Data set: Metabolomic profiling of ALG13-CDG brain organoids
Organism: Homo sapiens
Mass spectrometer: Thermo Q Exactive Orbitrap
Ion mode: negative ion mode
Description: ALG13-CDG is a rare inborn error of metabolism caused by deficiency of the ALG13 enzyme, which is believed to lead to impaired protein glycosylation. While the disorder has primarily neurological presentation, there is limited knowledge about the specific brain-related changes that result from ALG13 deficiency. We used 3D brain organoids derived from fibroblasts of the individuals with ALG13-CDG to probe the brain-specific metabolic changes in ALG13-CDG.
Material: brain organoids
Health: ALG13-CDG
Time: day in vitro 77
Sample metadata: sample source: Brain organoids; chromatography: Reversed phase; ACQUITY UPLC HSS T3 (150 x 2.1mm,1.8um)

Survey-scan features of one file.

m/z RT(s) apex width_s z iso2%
296.186 1521 1.2e7 17 1 -
301.213 1521 1.5e6 14 1 -
243.171 1521 1.4e6 17 - -
151.077 1521 6.4e5 11 - -
288.181 1522 5.7e6 61 - -
297.218 1522 1.8e6 29 1 -
303.192 1522 1.5e6 20 - -
293.187 1522 5.6e5 18 - -
98.061 1522 4.6e6 39 1 -
207.150 1522 1.7e6 15 1 -
312.127 1522 1.6e6 11 1 -
425.338 1523 1.5e7 13 1 3
119.035 1523 4.8e6 292 - -
226.181 1523 2.0e6 15 - -
411.323 1523 1.3e6 14 1 -
219.143 1523 6.9e5 220 - -
154.124 1523 9.4e5 12 - -
73.030 1524 4.3e6 5 - -
171.122 1524 9.1e5 14 - -
606.486 1524 6.0e5 9 - -
322.163 1525 3.7e6 12 - -
184.171 1525 2.2e6 11 1 -
236.202 1525 6.7e5 11 - -
451.318 1525 6.2e5 11 - -
481.329 1526 3.3e6 9 1 -
467.313 1526 2.6e6 11 1 -
399.286 1526 1.0e6 15 - -
469.329 1526 8.5e5 11 - -
521.360 1526 8.1e5 10 1 -
537.355 1526 6.9e5 9 - -
489.295 1526 6.6e5 11 - -
536.371 1526 6.3e5 12 - -
503.311 1526 7.4e5 10 - -
498.355 1527 1.5e6 9 1 -
385.307 1527 1.2e6 20 1 -
253.144 1527 8.5e5 13 - -
323.166 1527 5.8e5 11 - -
257.187 1527 3.8e6 14 1 -
266.176 1528 7.9e6 82 1 -
171.150 1528 1.3e6 14 - -
85.030 1528 9.3e5 19 - -
268.192 1529 4.4e6 16 1 -
317.208 1529 1.8e6 16 1 -
413.302 1529 1.7e6 14 - -
484.340 1529 8.8e5 16 - -
240.167 1529 7.3e5 6 - -
210.114 1529 5.9e5 37 - -
233.118 1529 5.4e5 14 - -
240.154 1530 6.5e5 6 - -
350.233 1532 1.2e6 12 1 -
325.213 1532 1.2e6 20 - -
523.376 1533 3.1e6 7 1 -
525.392 1533 1.4e6 7 1 -
524.408 1533 1.1e6 10 1 -
344.243 1533 8.4e6 20 1 -
284.223 1533 5.7e6 16 1 -
511.376 1533 1.1e6 16 1 -
284.132 1533 9.3e5 12 - -
280.155 1533 6.9e5 37 - -
343.259 1534 1.4e7 17 1 1
142.124 1534 5.0e6 20 1 -
509.360 1534 2.5e6 17 - -
198.150 1534 2.2e6 26 1 -
139.077 1534 1.5e6 16 - -
318.184 1534 8.6e5 21 - -
319.215 1534 8.5e5 14 - -
73.030 1534 3.8e6 12 - -
283.239 1534 3.4e6 16 1 -
510.392 1535 8.6e5 16 1 -
337.285 1536 1.1e6 24 - -
342.300 1537 1.4e7 14 1 2
510.364 1537 7.1e5 20 - -
339.228 1537 2.1e6 13 1 -
194.119 1538 7.1e5 43 - -
223.020 1538 1.7e6 174 - -
211.134 1540 1.2e7 14 1 -
209.138 1540 6.9e5 16 - -
222.114 1540 6.5e5 27 - -
116.929 1541 7.5e6 4 - -
127.001 1541 1.9e6 226 - -
145.087 1541 1.8e6 110 - -
183.139 1542 1.7e6 21 - -
338.197 1543 8.2e5 18 - -
302.197 1544 2.0e6 15 1 -
193.123 1544 5.8e5 15 - -
328.285 1544 1.2e7 15 1 -
282.171 1544 2.5e6 26 1 -
240.124 1544 5.0e5 15 - -
201.150 1545 1.0e6 12 - -
73.030 1547 3.5e6 5 - -
196.171 1547 1.3e6 13 - -
240.124 1548 5.7e5 19 - -
371.255 1548 2.5e6 14 1 -
327.228 1548 2.3e6 16 1 -
116.929 1549 9.4e6 107 - -
281.195 1549 4.1e6 21 1 -
262.145 1549 7.0e5 12 - -
130.944 1550 1.8e7 28 1 -
298.166 1551 1.4e6 13 1 -
242.176 1552 1.5e7 13 1 -
312.218 1552 2.9e6 16 - -
252.197 1552 1.8e6 35 1 -
264.197 1552 3.6e6 20 1 -
292.155 1552 1.7e6 12 1 -
415.318 1553 7.7e5 30 - -
354.191 1553 1.2e6 14 1 -
171.122 1554 8.4e5 17 - -
102.056 1555 3.1e6 13 - -
359.254 1555 2.5e6 16 1 -
252.160 1555 1.1e6 106 - -
445.187 1555 9.1e5 11 1 -
526.387 1555 6.4e5 13 - -
155.108 1555 5.0e5 15 - -
298.275 1555 1.3e6 26 1 -
155.002 1556 1.4e6 267 - -
308.186 1556 1.3e6 17 - -
325.201 1556 1.3e6 13 1 -
329.244 1556 3.6e6 13 1 -
251.213 1556 2.6e6 21 1 -
357.239 1556 1.7e6 25 - -
240.059 1556 5.2e5 10 - -
310.202 1557 1.2e7 13 1 -
239.060 1557 3.2e6 12 - -
223.028 1557 9.6e5 11 - -
327.265 1557 6.6e5 14 - -
228.160 1557 7.2e6 16 1 -
192.140 1559 4.5e6 19 1 -
240.197 1559 6.1e5 16 - -
267.208 1560 8.4e5 32 - -
315.228 1560 5.9e5 26 - -
293.223 1560 5.8e5 16 - -
281.223 1560 4.3e6 18 1 -
316.212 1560 1.5e6 18 - -
335.233 1560 1.1e6 37 1 -
401.338 1561 1.2e6 16 1 -
334.249 1563 7.2e6 13 1 -
208.134 1563 6.8e6 20 1 -
292.192 1563 3.2e6 12 1 -
181.124 1563 1.1e6 20 - -
561.403 1563 8.2e5 13 1 -
186.150 1563 7.2e5 45 - -
269.139 1563 6.2e5 18 - -
224.159 1564 5.6e5 4 - -
281.187 1564 5.4e5 31 - -
299.186 1565 1.3e6 12 1 -
243.160 1565 7.6e5 12 - -
322.202 1566 9.6e5 16 1 -
224.171 1567 5.3e5 13 - -
354.228 1568 6.6e6 15 1 -
283.104 1568 2.8e6 83 - -
285.254 1568 5.2e5 21 - -
241.156 1569 1.2e6 22 - -
250.181 1569 1.1e6 34 1 -
187.134 1569 7.9e5 15 - -
73.030 1570 3.2e6 16 - -
368.316 1570 9.0e5 13 - -
100.077 1570 8.6e5 56 - -
329.216 1570 7.9e5 25 - -
223.083 1570 6.9e5 49 - -
255.179 1570 6.4e5 26 - -
365.244 1571 2.7e6 13 1 -
393.348 1571 8.4e5 14 1 -
345.275 1572 1.9e6 20 - -
303.228 1573 5.9e5 16 - -
395.255 1574 8.0e5 13 1 -
140.108 1574 2.6e6 14 1 -
266.212 1575 6.0e6 13 1 -
493.365 1575 7.1e5 12 - -
326.233 1575 1.5e7 13 1 2
242.176 1575 6.6e6 12 1 -
142.124 1575 5.2e6 13 - -
256.192 1575 2.3e6 26 1 -
296.132 1575 1.3e6 16 1 -
302.189 1575 7.8e5 11 - -
224.075 1575 7.2e5 16 - -
282.207 1576 1.5e7 26 1 -
383.255 1576 5.3e6 15 1 -
416.022 1576 2.5e6 13 1 -
509.397 1576 5.8e5 9 - -
351.228 1576 5.0e5 21 - -
279.207 1576 1.5e6 20 1 -
324.178 1576 9.4e5 11 - -
355.223 1576 8.3e5 43 - -
250.145 1577 1.4e6 18 - -
224.129 1577 1.3e6 33 1 -
194.155 1577 1.0e6 14 - -
318.228 1577 8.9e5 24 - -
323.233 1578 3.2e6 19 - -
315.192 1578 9.9e5 13 - -
236.105 1579 1.3e6 10 - -
221.155 1579 9.8e5 10 - -
223.145 1579 9.0e5 21 - -
372.202 1579 7.2e5 27 - -
220.147 1579 5.2e5 11 - -
254.176 1580 4.4e6 26 - -
239.165 1580 8.1e5 14 - -
167.108 1580 6.1e5 14 - -
324.237 1580 5.7e5 20 - -
372.239 1581 1.8e6 21 1 -
370.223 1582 9.1e5 42 - -
315.228 1583 1.1e6 14 - -
312.290 1583 8.4e6 13 1 -
363.228 1583 9.4e5 15 - -
309.170 1583 7.0e5 13 - -
174.114 1583 5.9e5 244 - -
319.215 1584 1.3e6 14 1 33
283.239 1584 4.4e6 16 1 -
369.239 1584 3.2e6 14 - -
309.218 1584 1.4e6 24 1 -
384.239 1586 6.8e5 22 - -
262.181 1586 1.3e6 16 - -
370.242 1586 6.1e5 14 - -
395.328 1587 1.3e6 12 - -
239.129 1587 3.1e6 12 1 -
427.281 1588 9.0e5 14 1 -
73.030 1589 3.1e6 78 - -
240.197 1589 7.8e5 12 - -
195.139 1589 7.1e5 9 - -
254.212 1589 5.6e5 14 - -
407.255 1589 5.2e5 12 - -
366.228 1590 5.0e5 128 - -
566.455 1590 9.1e5 14 1 -
412.270 1590 7.9e5 14 - -
339.301 1591 7.8e6 16 1 -
375.278 1591 1.3e6 14 - -
385.307 1591 1.3e6 16 1 -
198.114 1591 1.0e6 16 - -
238.218 1591 8.0e5 10 - -
278.176 1591 2.6e6 14 1 -
401.338 1591 1.4e6 15 - -
181.171 1591 7.1e5 12 - -
227.176 1592 3.7e6 11 1 -
183.187 1592 2.8e6 11 1 -
318.184 1593 1.2e6 23 1 29
496.340 1593 1.2e6 9 1 -
305.163 1593 6.3e5 10 - -
234.150 1593 1.2e6 15 - -
316.168 1593 6.2e5 15 - -
342.228 1594 1.6e7 22 1 2
269.187 1594 8.8e6 13 1 -
199.145 1594 8.1e6 13 1 -
329.208 1594 1.5e6 13 1 -
509.360 1594 1.3e6 22 1 -
344.243 1594 6.2e6 18 1 -
236.129 1594 1.5e6 18 - -
341.215 1594 1.2e6 18 - -
216.160 1595 2.3e6 11 1 -
154.088 1595 1.3e6 151 - -
316.249 1597 2.1e6 13 1 -
325.201 1597 1.8e6 13 1 -
256.228 1597 1.2e6 13 - -
279.136 1597 5.1e5 10 - -
702.517 1597 2.4e6 9 1 -
320.222 1597 1.1e6 20 1 -
276.160 1598 1.0e7 11 1 -
192.140 1598 2.2e6 16 1 -
436.282 1598 8.7e5 12 - -
697.538 1598 3.1e6 10 1 9
384.242 1598 1.2e6 13 1 43
241.192 1598 6.0e5 16 - -
625.434 1598 5.2e5 7 - -
575.419 1599 2.9e6 14 1 -
480.218 1599 1.0e6 13 - -
629.465 1599 8.8e5 11 1 -
356.243 1599 8.6e5 26 - -
259.137 1599 2.2e6 12 1 -
294.171 1599 2.0e6 26 1 -
282.199 1599 5.6e5 13 - -
236.166 1601 6.7e5 28 - -
393.275 1602 6.1e5 18 - -
319.202 1602 5.9e5 11 - -
373.270 1603 1.3e6 20 - -
326.233 1604 1.2e7 15 1 2
266.212 1604 8.4e6 14 1 -
140.108 1604 1.9e6 13 - -
302.189 1604 8.4e5 16 - -
409.271 1604 8.2e5 17 - -
300.218 1605 2.4e6 20 1 -
327.228 1605 1.6e6 14 1 -
317.200 1605 1.3e6 13 - -
169.048 1605 1.1e6 273 - -
281.223 1605 1.5e7 13 1 -
312.290 1605 1.3e7 15 - -
306.207 1605 8.4e6 10 1 -
256.192 1605 3.4e6 11 1 -
128.108 1605 3.0e6 17 1 -
380.244 1606 5.9e5 17 - -
655.481 1606 5.3e5 6 - -
212.166 1607 8.8e6 15 1 -
508.376 1607 6.4e5 19 - -
313.294 1607 2.6e6 15 - -
356.207 1607 1.8e6 16 1 -
342.300 1608 5.0e6 13 1 -
358.223 1608 2.8e6 20 - -
493.365 1608 6.0e5 16 - -
374.218 1609 9.2e5 16 - -
313.213 1609 4.0e6 13 - -
373.234 1609 8.6e5 13 - -
257.187 1610 7.7e5 14 - -
359.226 1610 5.0e5 21 - -
347.233 1610 6.4e5 33 - -
314.216 1611 6.2e5 14 - -
295.239 1611 1.4e6 16 1 -
200.166 1611 1.0e6 45 - -
260.186 1611 7.1e5 35 - -
423.323 1611 6.6e5 21 - -
115.077 1612 1.9e6 11 - -
267.235 1612 8.4e5 14 - -
395.291 1613 4.8e6 34 1 -
429.325 1613 7.2e5 15 - -
495.344 1613 5.8e5 8 - -
492.381 1613 5.4e5 9 - -
525.355 1613 5.1e5 15 - -
393.348 1613 7.4e6 17 1 -
325.249 1613 5.0e6 14 1 -
301.205 1613 1.3e6 13 1 33
324.217 1613 1.3e6 29 - -
439.354 1613 8.9e5 40 - -
371.247 1613 5.0e5 14 - -
266.232 1614 9.9e6 14 - -
311.234 1614 1.0e6 25 - -
337.285 1614 2.3e6 15 1 -
453.370 1615 9.5e6 18 1 5
413.302 1615 3.7e6 22 1 -
290.197 1615 3.5e6 13 1 -
357.275 1616 1.3e6 14 1 -
265.181 1616 1.1e6 16 - -
397.307 1616 2.4e6 14 1 -
367.244 1616 6.2e5 7 - -
275.186 1617 1.5e6 20 - -
125.097 1617 1.2e6 26 - -
716.532 1617 8.9e5 11 1 -
467.186 1619 2.8e6 11 1 -
757.508 1619 1.1e6 7 1 -
594.413 1619 9.2e5 13 - -
636.460 1619 8.2e5 8 1 -
699.535 1619 5.2e5 13 - -
735.527 1620 9.0e6 7 1 9
449.263 1620 4.0e6 10 1 -
128.108 1620 2.7e6 9 - -
368.258 1620 1.6e6 11 - -
650.475 1620 7.0e5 13 1 -
463.248 1620 6.5e5 10 - -
332.270 1621 8.4e5 14 - -
309.218 1621 4.0e6 14 1 -
369.239 1621 2.9e6 13 1 -
677.486 1621 1.4e6 7 1 -
717.516 1621 1.0e6 11 - -
367.274 1621 9.8e5 6 - -
367.277 1621 5.6e5 11 - -
578.418 1621 5.0e5 14 - -
293.187 1622 2.0e6 11 - -
88.049 1622 1.2e6 449 - -
663.470 1623 6.1e5 9 - -
648.460 1623 5.4e5 13 1 -
403.237 1623 5.3e5 11 - -
315.228 1624 1.8e6 14 1 -
285.218 1624 8.0e5 12 - -
395.328 1624 5.3e5 14 - -
295.202 1624 4.7e6 14 1 -
480.345 1624 2.4e6 18 - -
239.126 1624 8.5e5 10 - -
355.223 1625 9.1e5 26 - -
220.134 1625 9.4e5 12 - -
339.264 1626 5.9e5 17 - -
245.187 1626 6.5e6 21 - -
296.186 1626 3.1e6 15 1 -
169.087 1626 1.1e6 12 - -
168.103 1626 5.8e5 42 - -
263.213 1627 3.6e6 14 1 -
399.286 1627 1.4e6 16 - -
252.197 1627 1.3e6 16 1 -
222.114 1627 5.3e5 14 - -
278.176 1628 8.4e6 11 1 -
237.137 1628 2.3e6 13 1 -
386.254 1628 2.1e6 34 - -
305.208 1628 1.8e6 20 - -
246.190 1628 8.3e5 19 - -
394.260 1628 7.8e5 20 - -
212.202 1628 7.2e5 11 - -
366.301 1629 1.1e6 12 - -
349.249 1629 1.3e7 17 1 2
286.202 1629 1.7e6 14 - -
481.348 1629 6.4e5 18 - -
334.238 1630 7.4e6 10 1 -
354.228 1630 4.9e6 17 1 -
408.309 1630 2.5e6 11 1 -
422.294 1630 7.1e5 10 - -
447.134 1631 2.7e6 10 1 -
653.620 1631 1.7e6 6 1 -
386.327 1631 9.5e5 11 - -
485.433 1631 6.9e5 12 1 -
435.286 1632 3.2e6 10 1 -
293.223 1632 8.7e5 20 - -
385.226 1632 6.9e5 10 - -
336.218 1632 5.1e5 128 - -
251.153 1632 2.7e6 11 1 -
169.123 1632 1.1e6 18 - -
316.212 1634 1.3e6 15 - -
325.158 1634 9.5e5 9 - -
